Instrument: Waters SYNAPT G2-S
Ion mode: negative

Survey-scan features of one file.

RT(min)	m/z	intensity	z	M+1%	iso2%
6.26	467.186	6.9e2	-	-	-
6.32	545.260	9.2e2	-	-	-
6.32	515.249	8.7e2	-	-	-
6.32	489.232	8.4e2	-	-	-
6.32	375.203	6.6e2	-	-	-
6.32	279.122	6.3e2	-	-	-
6.32	498.201	6.3e2	-	-	-
6.40	362.162	1.7e3	-	-	-
6.40	360.184	1.4e3	-	-	-
6.40	521.235	1.2e3	-	-	-
6.40	499.181	1.2e3	-	-	-
6.40	459.203	9.4e2	-	-	-
6.40	402.182	6.9e2	-	-	-
6.40	517.264	6.7e2	-	-	-
6.46	377.217	1.8e3	-	-	-
6.46	276.127	1.3e3	-	-	-
6.46	469.168	1.1e3	-	-	-
6.46	463.198	9.1e2	-	-	-
6.54	501.268	1.8e3	-	-	-
6.54	327.217	1.7e3	-	-	-
6.54	505.204	1.6e3	-	-	-
6.54	157.014	1.5e3	-	-	-
6.54	103.003	1.4e3	-	-	-
6.54	365.124	1.4e3	-	-	-
6.54	531.280	1.4e3	-	-	-
6.54	467.226	1.3e3	-	-	-
6.54	367.175	9.7e2	-	-	-
6.54	374.162	8.8e2	-	-	-
6.54	485.199	8.3e2	-	-	-
6.54	487.217	8.2e2	-	-	-
6.54	531.315	8.0e2	-	-	-
6.54	461.201	7.0e2	-	-	-
6.60	475.254	1.8e3	-	-	-
6.60	460.268	1.7e3	-	-	-
6.60	473.201	1.6e3	-	-	-
6.60	279.614	1.6e3	-	-	-
6.60	442.215	9.3e2	-	-	-
6.60	449.237	8.6e2	-	-	-
6.60	513.231	8.1e2	-	-	-
6.60	474.242	6.3e2	-	-	-
6.60	500.253	6.2e2	-	-	-
6.68	419.191	1.8e3	-	-	-
6.68	403.232	1.1e3	-	-	-
6.68	309.170	8.9e2	-	-	-
6.68	387.184	8.4e2	-	-	-
6.68	371.243	8.1e2	-	-	-
6.74	346.168	1.8e3	-	-	-
6.74	362.200	1.7e3	-	-	-
6.74	297.170	1.6e3	-	-	-
6.74	557.295	1.6e3	-	-	-
6.74	425.217	1.5e3	-	-	-
6.74	537.268	1.1e3	-	-	-
6.74	399.200	9.6e2	-	-	-
6.74	565.264	4.4e2	-	-	-
6.80	487.289	1.8e3	-	-	-
6.80	321.170	1.3e3	-	-	-
6.80	311.186	1.2e3	-	-	-
6.80	553.261	8.0e2	-	-	-
6.80	239.903	7.0e2	-	-	-
6.80	543.277	7.0e2	-	-	-
6.80	239.166	5.8e2	-	-	-
6.80	372.184	5.8e2	-	-	-
6.88	503.285	1.7e3	-	-	-
6.88	239.129	1.6e3	-	-	-
6.88	489.305	1.4e3	-	-	-
6.88	460.226	1.4e3	-	-	-
6.88	461.275	1.4e3	-	-	-
6.88	337.203	1.0e3	-	-	-
6.88	323.186	9.9e2	-	-	-
6.88	373.168	8.4e2	-	-	-
6.88	355.211	4.8e2	-	-	-
6.94	499.253	1.8e3	-	-	-
6.94	325.201	1.2e3	-	-	-
6.94	232.059	1.1e3	-	-	-
6.94	451.232	1.1e3	-	-	-
6.94	390.194	1.1e3	-	-	-
6.94	591.303	1.0e3	-	-	-
6.94	502.271	9.3e2	-	-	-
6.94	500.293	8.6e2	-	-	-
6.94	477.306	8.5e2	-	-	-
6.94	333.168	6.7e2	-	-	-
6.94	361.166	5.4e2	-	-	-
7.02	263.127	1.8e3	-	-	-
7.02	442.255	1.8e3	-	-	-
7.02	417.248	1.3e3	-	-	-
7.02	313.201	1.1e3	-	-	-
7.02	301.201	1.0e3	-	-	-
7.02	329.196	7.7e2	-	-	-
7.02	519.224	7.7e2	-	-	-
7.02	609.362	6.5e2	-	-	-
7.02	357.264	5.8e2	-	-	-
7.08	183.139	1.8e3	-	-	-
7.08	513.305	1.2e3	-	-	-
7.08	505.299	7.7e2	-	-	-
7.08	343.211	6.2e2	-	-	-
7.16	245.067	1.7e3	-	-	-
7.16	433.242	1.7e3	-	-	-
7.16	431.264	1.5e3	-	-	-
7.16	475.289	1.4e3	-	-	-
7.16	339.216	8.8e2	-	-	-
